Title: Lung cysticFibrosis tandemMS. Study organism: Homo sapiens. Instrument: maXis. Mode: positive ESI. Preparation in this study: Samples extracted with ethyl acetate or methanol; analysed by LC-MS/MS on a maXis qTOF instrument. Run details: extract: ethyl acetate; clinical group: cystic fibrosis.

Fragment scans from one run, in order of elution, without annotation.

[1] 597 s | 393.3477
#|MZ|int
1|329.2437|999
2|197.9636|710
3|141.0522|697
4|168.0704|684
5|359.3428|657
6|273.7462|644
7|331.1761|644
8|350.2704|644
9|356.0092|644
10|265.0475|618

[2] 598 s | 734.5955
#|MZ|int
1|184.0723|999
2|732.5508|153
3|381.2931|110
4|639.0701|89
5|303.9542|88
6|184.8961|83
7|497.4221|79
8|186.0788|75
9|177.9984|73
10|287.1185|70

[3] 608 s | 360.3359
#|MZ|int
1|226.9462|999
2|158.9668|966
3|239.1474|966
4|358.8000|932
5|342.2998|832
6|156.9882|816
7|207.2114|816
8|111.1062|799
9|267.2641|783
10|268.2727|766

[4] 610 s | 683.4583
#|MZ|int
1|198.1931|999
2|158.1443|983
3|681.3842|966
4|226.9480|934
5|276.1575|870
6|190.9696|854
7|349.2767|854
8|163.1521|822
9|398.2440|806
10|338.3357|789

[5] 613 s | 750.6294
#|MZ|int
1|413.2642|999
2|414.2682|348
3|301.1375|142
4|415.2684|67
5|184.0714|46
6|360.3228|40
7|747.6075|33
8|311.2532|31

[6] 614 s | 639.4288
#|MZ|int
1|619.6177|999
2|413.2876|629
3|264.2708|611
4|131.0498|555
5|618.6219|555
6|618.6697|555
7|637.3907|546
8|598.7371|537
9|175.0352|518
10|439.7990|518

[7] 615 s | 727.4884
#|MZ|int
1|684.2363|999
2|683.2333|673
3|184.0729|554
4|685.2282|532
5|226.9522|521
6|686.2271|467
7|723.5163|451
8|180.1842|353
9|592.8255|353
10|725.2584|348

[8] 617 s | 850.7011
#|MZ|int
1|184.0720|999
2|146.9780|149
3|226.9510|110
4|847.6393|108
5|788.5549|97
6|575.5461|92
7|304.9851|91
8|349.2099|91
9|151.9711|87
10|782.5725|85

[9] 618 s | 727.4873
#|MZ|int
1|184.0737|999
2|723.5000|666
3|320.8775|474
4|265.9552|437
5|233.1886|407
6|393.3166|400
7|684.2668|400
8|146.9898|392
9|276.1809|392
10|334.2317|392

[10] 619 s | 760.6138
#|MZ|int
1|184.0728|999
2|758.5691|215
3|427.2816|137
4|430.9267|101
5|756.5605|99
6|185.0782|99
7|428.2754|63
8|96.0791|60
9|117.0986|59
10|573.5244|56

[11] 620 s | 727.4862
#|MZ|int
1|184.0751|999
2|658.6238|595
3|385.2542|523
4|226.9632|476
5|725.6064|436
6|684.9591|420
7|394.2879|412
8|725.4992|412
9|391.3463|396
10|228.9637|389

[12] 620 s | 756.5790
#|MZ|int
1|184.0732|999
2|146.9825|153
3|185.0747|142
4|754.5273|122
5|401.9465|103
6|339.3071|92
7|360.3214|89
8|417.2571|87
9|164.9998|86
10|182.8969|86

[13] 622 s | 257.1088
#|MZ|int
1|202.8699|999
2|96.0576|932
3|214.0165|816
4|210.1486|799
5|133.0825|749
6|165.8570|716
7|211.1390|716
8|255.1645|716
9|204.9068|699
10|151.0700|649

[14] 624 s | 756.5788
#|MZ|int
1|184.0726|999
2|146.9804|136
3|265.9618|122
4|697.4785|109
5|754.5306|105
6|109.8725|103
7|213.0717|84
8|574.4971|84
9|362.9299|82
10|427.2733|77

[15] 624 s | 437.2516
#|MZ|int
1|255.0289|999
2|421.2455|908
3|394.8138|878
4|337.1626|848
5|252.8762|833
6|385.2662|787
7|389.8446|787
8|371.9270|772
9|118.8577|757
10|184.8904|742

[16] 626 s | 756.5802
#|MZ|int
1|184.0737|999
2|146.9827|263
3|754.5404|179
4|498.9160|105
5|226.9518|93
6|339.2903|80
7|388.8395|80
8|185.0803|79
9|339.3285|79
10|420.9186|77

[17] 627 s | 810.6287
#|MZ|int
1|184.0730|999
2|226.9495|316
3|748.5234|149
4|146.9801|144
5|265.9639|143
6|806.5484|127
7|455.3086|122
8|808.5901|114
9|249.2195|109
10|330.9084|105

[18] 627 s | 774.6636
#|MZ|int
1|184.0733|999
2|771.4850|412
3|772.6223|188
4|772.4929|166
5|498.8967|122
6|339.2881|116
7|226.9519|106
8|362.9276|98
9|772.0011|89
10|499.8950|81

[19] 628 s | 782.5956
#|MZ|int
1|184.0715|999
2|146.9805|270
3|780.5417|233
4|599.4906|162
5|780.4833|162
6|109.0979|151
7|600.4991|144
8|265.2650|135
9|597.4787|124
10|181.9509|117

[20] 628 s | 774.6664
#|MZ|int
1|184.0728|999
2|772.4931|422
3|771.4857|292
4|772.6259|266
5|770.5963|148
6|551.5175|137
7|771.6356|127
8|166.0132|118
9|227.9556|116
10|340.3954|116

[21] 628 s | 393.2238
#|MZ|int
1|350.3766|999
2|158.9635|869
3|265.7538|831
4|154.1641|804
5|114.1358|752
6|293.1671|727
7|391.1926|727
8|156.9556|675
9|295.9157|675
10|379.3102|662

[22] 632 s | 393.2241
#|MZ|int
1|391.1460|999
2|105.0734|783
3|129.9841|670
4|191.0304|624
5|367.2761|602
6|201.7608|590
7|325.2295|590
8|390.8116|590
9|323.1268|579
10|336.9763|567

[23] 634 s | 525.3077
#|MZ|int
1|522.6079|999
2|226.9600|697
3|194.9352|684
4|396.1782|670
5|184.9744|657
6|247.2039|618
7|252.8727|618
8|485.3119|618
9|275.9129|605
10|388.8509|605

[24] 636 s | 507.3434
#|MZ|int
1|505.4186|999
2|437.2390|916
3|459.6702|832
4|304.9713|737
5|194.9271|714
6|342.8669|702
7|271.1586|690
8|441.2442|690
9|265.9653|678
10|98.0312|666

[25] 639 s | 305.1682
#|MZ|int
1|303.1042|999
2|238.9074|460
3|107.0916|446
4|302.2570|402
5|303.1916|374
6|129.9885|338
7|303.2262|316
8|302.1670|302
9|288.1610|273
10|177.1235|266

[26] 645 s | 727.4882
#|MZ|int
1|226.9517|999
2|725.4896|796
3|725.1644|586
4|236.9865|503
5|406.9588|481
6|362.9273|466
7|692.9284|458
8|643.3124|451
9|310.9662|443
10|349.1880|436

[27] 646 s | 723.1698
#|MZ|int
1|184.0719|999
2|721.5117|696
3|226.9526|381
4|448.9423|241
5|720.5662|241
6|441.2986|237
7|711.8038|237
8|297.0055|225
9|685.4398|225
10|662.1490|218

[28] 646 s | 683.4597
#|MZ|int
1|226.9532|999
2|681.5707|954
3|597.3207|942
4|679.4844|853
5|613.3463|763
6|261.1173|752
7|332.2162|752
8|129.9908|730
9|198.9699|685
10|557.8719|651

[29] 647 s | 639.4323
#|MZ|int
1|197.0802|999
2|569.3173|982
3|419.2347|929
4|239.1598|912
5|245.0630|912
6|593.3467|912
7|637.3496|912
8|177.1104|894
9|174.9407|876
10|194.0887|876

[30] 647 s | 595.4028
#|MZ|int
1|509.8161|999
2|173.0787|985
3|252.8793|971
4|592.3730|942
5|472.8154|928
6|164.9053|857
7|521.7851|813
8|303.1433|785
9|120.9884|756
10|234.7773|742

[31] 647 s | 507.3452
#|MZ|int
1|441.2934|999
2|437.2394|564
3|438.2448|404
4|335.2583|399
5|343.2023|335
6|504.2627|315
7|495.2505|310
8|504.3376|310
9|389.9349|290
10|284.2636|280

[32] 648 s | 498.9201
#|MZ|int
1|226.9506|999
2|362.9233|210
3|497.3863|98
4|365.1397|85
5|227.0470|82
6|490.3124|81
7|287.1486|79
8|203.1220|78
9|357.1887|75
10|497.2810|75

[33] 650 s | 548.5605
#|MZ|int
1|481.2537|999
2|425.2311|607
3|503.2460|398
4|96.0867|392
5|537.8297|374
6|512.3293|355
7|548.5544|343
8|420.0858|337
9|111.0411|331
10|184.0744|331

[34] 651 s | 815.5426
#|MZ|int
1|184.0731|999
2|813.6805|289
3|226.9510|195
4|132.9906|107
5|799.8754|94
6|185.0760|89
7|390.3745|88
8|445.1348|88
9|414.9517|86
10|441.2912|86

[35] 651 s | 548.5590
#|MZ|int
1|545.3256|999
2|481.2584|878
3|546.4011|691
4|545.4289|644
5|265.2773|560
6|545.3939|560
7|295.1941|514
8|387.7845|486
9|286.2761|476
10|463.3154|476

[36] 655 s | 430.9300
#|MZ|int
1|226.9512|999
2|158.9636|273
3|429.3169|253
4|429.1742|90
5|357.1964|82
6|428.2383|81
7|429.2502|80
8|228.9572|74
9|415.2550|69
10|416.2539|69

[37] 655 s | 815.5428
#|MZ|int
1|184.0736|999
2|813.6840|338
3|226.9465|197
4|441.2928|176
5|185.0776|130
6|442.2946|130
7|185.1126|111
8|335.3310|99
9|146.9801|94
10|307.7327|94

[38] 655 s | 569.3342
#|MZ|int
1|362.9254|999
2|264.2678|965
3|548.5403|807
4|549.5439|807
5|226.9540|464
6|265.2673|408
7|430.9126|389
8|566.3331|352
9|567.3413|347
10|120.9906|305

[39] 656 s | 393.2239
#|MZ|int
1|325.2076|999
2|149.0325|700
3|391.1886|700
4|265.9615|679
5|190.9259|618
6|227.2059|587
7|149.0495|566
8|163.0996|566
9|372.1261|566
10|349.2880|546

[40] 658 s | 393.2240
#|MZ|int
1|391.6964|999
2|389.4552|937
3|175.1457|907
4|232.0717|876
5|256.9671|860
6|379.2986|860
7|122.0959|845
8|269.2256|845
9|308.3505|814
10|163.8404|799

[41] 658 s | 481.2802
#|MZ|int
1|441.2988|999
2|442.3009|550
3|340.6561|237
4|411.7189|230
5|443.3609|198
6|154.0629|195
7|155.1488|191
8|177.1091|184
9|293.1807|181
10|478.3116|181

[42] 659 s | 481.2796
#|MZ|int
1|441.2985|999
2|271.2500|150
3|209.0366|141
4|215.1236|132
5|308.0919|132
6|373.2243|127
7|443.3106|127
8|137.1267|118
9|172.1152|118
10|294.1797|118

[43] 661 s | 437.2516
#|MZ|int
1|435.2487|999
2|243.1264|630
3|211.2690|582
4|318.8315|562
5|300.7645|485
6|235.8727|475
7|186.8843|465
8|306.2198|465
9|321.8689|465
10|165.0125|436

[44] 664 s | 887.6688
#|MZ|int
1|455.3138|999
2|456.3116|370
3|265.9600|137
4|158.9662|132
5|754.8946|105
6|816.4987|102
7|504.9448|94
8|885.3181|94
9|455.3808|90
10|884.5395|90

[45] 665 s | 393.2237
#|MZ|int
1|391.1976|999
2|319.2760|535
3|391.0752|517
4|391.2982|509
5|255.9353|428
6|259.9164|401
7|265.9197|401
8|347.8250|401
9|191.0909|392
10|193.0817|383

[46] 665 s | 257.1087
#|MZ|int
1|233.0460|999
2|167.9545|738
3|199.1468|647
4|239.1521|647
5|213.1153|613
6|223.1729|590
7|255.1529|545
8|143.0869|533
9|163.1498|533
10|167.0893|477

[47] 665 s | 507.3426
#|MZ|int
1|265.9619|999
2|441.2910|788
3|418.2415|562
4|463.3719|523
5|505.1978|492
6|371.1678|468
7|431.2304|468
8|369.0932|453
9|423.1668|445
10|459.2057|437

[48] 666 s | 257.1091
#|MZ|int
1|255.1945|999
2|182.8674|856
3|239.1505|817
4|129.9840|791
5|120.9884|675
6|152.0644|649
7|189.0857|623
8|226.0799|597
9|168.0911|558
10|255.1399|545

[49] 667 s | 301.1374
#|MZ|int
1|299.2175|999
2|216.1523|837
3|177.1109|743
4|224.1040|716
5|299.1148|702
6|195.1244|689
7|292.2314|662
8|233.0398|648
9|283.1699|648
10|212.0014|621

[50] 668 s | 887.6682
#|MZ|int
1|455.3134|999
2|456.3118|531
3|226.9466|118
4|471.2900|92
5|362.9271|88
6|294.9338|86
7|457.3161|83
8|816.5007|81
9|522.2486|70
10|265.9585|69

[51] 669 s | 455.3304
#|MZ|int
1|315.1496|999
2|273.7067|920
3|156.0771|894
4|453.2507|868
5|336.2935|802
6|351.2765|802
7|449.7685|802
8|154.0284|789
9|321.8725|736
10|453.3535|736

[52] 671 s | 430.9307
#|MZ|int
1|226.9492|999
2|429.3200|327
3|149.0241|278
4|158.9621|237
5|429.1686|120
6|415.2525|118
7|397.2283|93
8|139.1447|73
9|152.1379|73
10|287.9819|73

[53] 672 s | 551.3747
#|MZ|int
1|481.2606|999
2|549.3482|866
3|527.6631|566
4|507.3207|533
5|227.0559|525
6|187.0528|491
7|548.3007|491
8|209.1315|483
9|201.0404|466
10|246.2257|458

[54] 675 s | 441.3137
#|MZ|int
1|439.2336|999
2|438.2384|485
3|315.1095|450
4|265.1678|421
5|304.9650|400
6|371.1834|393
7|303.1263|385
8|218.9167|378
9|390.2498|378
10|307.1890|371

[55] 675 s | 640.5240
#|MZ|int
1|637.4105|999
2|226.9572|923
3|301.9532|898
4|638.3949|873
5|538.8283|759
6|615.3841|759
7|260.8797|720
8|570.3103|720
9|314.2413|708
10|502.9759|708

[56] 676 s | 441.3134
#|MZ|int
1|399.2365|999
2|438.2365|687
3|439.2346|647
4|438.1778|624
5|439.7860|559
6|228.0254|551
7|371.2313|544
8|237.0077|535
9|144.0809|519
10|329.1373|504

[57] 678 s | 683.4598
#|MZ|int
1|681.4330|999
2|613.3362|938
3|651.4103|653
4|679.4660|632
5|429.0758|622
6|681.3666|622
7|159.9659|581
8|633.4340|571
9|681.5004|530
10|646.5448|520

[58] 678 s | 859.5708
#|MZ|int
1|441.2916|999
2|226.9519|802
3|362.9291|576
4|857.5078|554
5|793.4871|525
6|313.1481|481
7|294.9480|467
8|442.2951|467
9|265.9679|445
10|441.0892|445

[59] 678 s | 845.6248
#|MZ|int
1|184.0736|999
2|226.9496|671
3|842.5609|663
4|843.5159|640
5|301.2200|520
6|441.3148|471
7|115.9453|464
8|352.9001|464
9|129.9890|448
10|225.1832|448

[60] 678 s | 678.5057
#|MZ|int
1|608.3903|999
2|289.1207|916
3|195.1019|888
4|288.1946|847
5|305.1517|833
6|662.4455|805
7|614.3425|763
8|177.1260|749
9|550.2333|749
10|632.6664|749

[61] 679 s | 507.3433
#|MZ|int
1|438.2467|999
2|469.3289|912
3|228.2178|887
4|239.9695|874
5|301.9009|787
6|505.4185|787
7|496.3179|762
8|112.0561|749
9|295.0542|737
10|391.1969|724

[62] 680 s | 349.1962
#|MZ|int
1|347.1680|999
2|311.1274|899
3|334.1008|899
4|347.1313|866
5|258.7705|832
6|226.0829|816
7|347.2129|699
8|323.1553|649

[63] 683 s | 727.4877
#|MZ|int
1|725.4415|999
2|569.5640|677
3|158.9666|666
4|312.8430|644
5|184.0750|622
6|185.0766|610
7|696.9681|610
8|122.0954|600
9|498.8976|588
10|459.2663|577

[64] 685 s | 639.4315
#|MZ|int
1|636.4424|999
2|636.4796|999
3|265.9589|758
4|637.3999|758
5|366.3755|725
6|347.1577|709
7|331.8831|524
8|589.8391|524
9|268.3000|476
10|474.3269|476

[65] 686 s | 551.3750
#|MZ|int
1|481.2612|999
2|549.3463|343
3|549.3026|308
4|485.3476|282
5|158.9678|265
6|479.3267|265
7|133.0849|256
8|548.3441|252
9|225.0372|248
10|266.2636|243

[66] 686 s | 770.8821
#|MZ|int
1|226.9500|999
2|184.0724|718
3|498.8983|699
4|158.9631|441
5|362.9281|375
6|430.9118|362
7|768.5475|290
8|634.9131|264
9|215.1444|242
10|634.8740|225

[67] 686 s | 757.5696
#|MZ|int
1|184.0724|999
2|691.5311|756
3|755.4561|722
4|158.9682|570
5|226.9505|418
6|385.2622|395
7|617.9435|361
8|294.9450|356
9|712.8126|356
10|226.8345|327

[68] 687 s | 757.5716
#|MZ|int
1|184.0740|999
2|755.4542|833
3|226.9492|792
4|469.9209|505
5|753.4461|484
6|498.9094|439
7|691.5210|398
8|693.5333|368
9|242.9155|363
10|313.8775|338

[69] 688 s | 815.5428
#|MZ|int
1|184.0720|999
2|813.6858|410
3|217.0540|349
4|577.5477|316
5|195.0992|311
6|506.0358|306
7|347.2126|302
8|145.9592|292
9|335.3017|292
10|591.3898|287

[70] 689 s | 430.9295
#|MZ|int
1|226.9515|999
2|158.9630|199
3|429.3694|157
4|429.3183|131
5|415.2511|108
6|429.2836|106
7|149.0198|78
8|429.1755|72
9|428.2916|71
10|429.2454|69

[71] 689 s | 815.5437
#|MZ|int
1|184.0755|999
2|270.9784|753
3|371.1559|515
4|265.9681|469
5|227.2090|461
6|813.4540|453
7|135.0012|430
8|619.4425|415
9|352.8929|407
10|430.9120|407

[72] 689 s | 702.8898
#|MZ|int
1|264.2682|999
2|520.5106|530
3|226.9535|463
4|682.5620|419
5|430.9138|336
6|566.8858|331
7|521.5099|255
8|158.9634|250
9|265.2722|234
10|683.5574|225

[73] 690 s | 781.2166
#|MZ|int
1|184.0724|999
2|150.0471|427
3|507.7919|421
4|459.4398|408
5|455.3297|395
6|267.0269|375
7|362.9215|375
8|175.1354|368
9|430.9130|368
10|577.5096|368

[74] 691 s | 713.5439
#|MZ|int
1|711.4325|999
2|710.4280|306
3|209.0417|247
4|158.9765|239
5|265.1647|235
6|197.9825|227
7|604.5021|227
8|675.9359|215
9|226.9585|212
10|266.9625|212

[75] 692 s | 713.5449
#|MZ|int
1|711.4336|999
2|158.9603|405
3|265.9672|322
4|226.9500|314
5|508.9194|240
6|199.1754|235
7|700.8078|235
8|247.9749|231
9|640.9393|223
10|134.9993|219

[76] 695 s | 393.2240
#|MZ|int
1|391.2199|999
2|391.3183|932
3|197.9774|743
4|192.1866|716
5|120.0839|702
6|192.8159|702
7|216.1490|702
8|389.7770|689
9|265.9628|648
10|311.9697|648

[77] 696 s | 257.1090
#|MZ|int
1|177.1127|999
2|182.0931|852
3|195.0879|749
4|108.8673|705
5|239.1439|690
6|255.1914|646
7|167.0889|602
8|233.0576|602
9|255.1269|587
10|133.0777|573

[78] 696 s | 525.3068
#|MZ|int
1|455.3103|999
2|265.9613|675
3|321.1301|617
4|323.0403|588
5|506.2278|578
6|180.1332|558
7|210.1194|558
8|158.9634|539
9|522.5206|509
10|523.4048|509

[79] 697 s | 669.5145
#|MZ|int
1|226.9527|999
2|129.9896|951
3|265.9563|903
4|667.4061|865
5|362.9222|846
6|667.5161|788
7|301.0714|673
8|158.9609|605
9|197.8374|596
10|537.9150|596

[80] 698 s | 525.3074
#|MZ|int
1|522.3844|999
2|166.0875|755
3|523.6001|733
4|210.1138|723
5|171.0026|680
6|478.4726|627
7|193.0896|616
8|522.3389|595
9|184.8851|585
10|371.1365|585

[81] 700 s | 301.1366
#|MZ|int
1|299.1825|999
2|283.1748|989
3|259.1665|572
4|299.1432|572
5|254.2386|541
6|284.1834|520
7|95.9778|489
8|185.8824|406
9|253.0030|406
10|101.9904|395

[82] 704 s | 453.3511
#|MZ|int
1|187.0361|999
2|451.2138|169
3|112.0354|123
4|326.0559|112
5|385.2397|103
6|315.1699|92
7|325.9087|92
8|450.3650|90
9|270.2494|88
10|356.2881|86

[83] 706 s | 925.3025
#|MZ|int
1|371.0997|999
2|355.0697|799
3|429.0848|418
4|372.1060|380
5|299.0630|365
6|266.9996|361
7|341.0186|295
8|922.0062|288
9|445.1185|284
10|446.1188|243

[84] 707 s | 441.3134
#|MZ|int
1|199.0989|999
2|275.1125|933
3|416.3512|884
4|378.2727|868
5|432.5282|851
6|231.0788|835
7|439.3154|835
8|265.9680|770
9|438.2355|754
10|439.2487|754

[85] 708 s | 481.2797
#|MZ|int
1|441.2947|999
2|411.3162|880
3|412.3199|532
4|479.3832|307
5|438.0529|284
6|479.2348|270
7|411.2241|266
8|479.3255|266
9|461.4333|238
10|478.1944|238

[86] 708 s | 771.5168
#|MZ|int
1|226.9523|999
2|184.0699|953
3|158.9660|808
4|430.9151|739
5|498.8975|722
6|566.8912|450
7|769.6241|450
8|769.5552|398
9|768.5327|364
10|701.4587|358

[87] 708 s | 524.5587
#|MZ|int
1|268.2987|999
2|256.2612|500
3|521.3394|300
4|522.3165|247
5|495.6796|196
6|287.3072|188
7|506.5215|188
8|210.1168|171
9|343.8215|168
10|508.5721|168

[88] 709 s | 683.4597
#|MZ|int
1|615.4985|999
2|411.3214|461
3|681.4910|385
4|616.5015|381
5|613.3461|349
6|547.2873|322
7|265.9684|291
8|244.1297|278
9|667.5046|269
10|616.8364|264

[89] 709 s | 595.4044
#|MZ|int
1|525.2915|999
2|593.3957|661
3|593.4467|555
4|509.2864|476
5|513.2361|396
6|362.9367|375
7|169.1659|338
8|558.3375|328
9|591.8408|328
10|255.9385|323

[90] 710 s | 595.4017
#|MZ|int
1|226.9509|999
2|525.2882|936
3|352.8980|883
4|593.3545|831
5|459.0091|715
6|391.8999|599
7|495.1970|578
8|526.2861|578
9|178.1151|557
10|320.9130|557

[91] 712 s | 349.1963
#|MZ|int
1|347.1701|999
2|306.2545|441
3|215.0625|434
4|309.2001|426
5|256.9991|379
6|145.9592|356
7|216.1082|356
8|279.1478|348
9|308.9483|341
10|147.1562|317

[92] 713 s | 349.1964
#|MZ|int
1|347.1649|999
2|347.1272|631
3|288.9889|563
4|145.0975|473
5|230.0848|450
6|305.1484|413
7|94.9377|398
8|203.0313|376
9|289.1716|353
10|245.1157|345

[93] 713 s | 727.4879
#|MZ|int
1|725.4212|999
2|226.9501|972
3|122.0959|958
4|497.8390|945
5|724.5652|863
6|341.1742|837
7|309.0986|769
8|723.9778|769
9|724.4680|756
10|430.9159|742

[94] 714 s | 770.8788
#|MZ|int
1|226.9491|999
2|184.0707|430
3|566.8796|406
4|362.9213|390
5|702.8676|366
6|634.8757|324
7|515.4121|321
8|498.8957|270
9|578.5090|245
10|430.9187|242

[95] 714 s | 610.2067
#|MZ|int
1|355.0696|999
2|356.0687|386
3|357.0675|275
4|266.9965|272
5|221.0824|224
6|285.0096|205
7|299.0624|205
8|239.0936|189
9|281.0503|189
10|147.0639|155

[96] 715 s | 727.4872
#|MZ|int
1|226.9491|999
2|725.4700|944
3|589.4811|899
4|685.4219|788
5|725.5720|655
6|530.8441|644
7|371.2322|611
8|595.8898|611
9|197.9830|566
10|661.9840|555

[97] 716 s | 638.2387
#|MZ|int
1|362.9223|999
2|226.9512|708
3|430.9137|482
4|158.9648|402
5|569.3154|402
6|498.8948|285
7|635.1044|272
8|636.5616|257
9|366.3676|226
10|636.4728|213

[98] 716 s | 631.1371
#|MZ|int
1|362.9282|999
2|430.9115|891
3|158.9615|353
4|226.9491|313
5|266.2910|266
6|265.9682|242
7|375.1992|242
8|628.3839|234
9|271.0833|230
10|628.4874|226

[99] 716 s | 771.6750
#|MZ|int
1|226.9503|999
2|430.9118|211
3|184.0750|183
4|634.8758|134
5|265.9618|126
6|158.9622|111
7|467.4113|110
8|362.9232|92
9|498.9008|92
10|493.4330|91

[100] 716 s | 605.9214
#|MZ|int
1|355.0690|999
2|281.0491|358
3|285.0083|310
4|221.0833|297
5|239.0943|244
6|147.0668|240
7|299.0644|184
8|401.9421|160
9|577.1311|147
10|268.9801|142
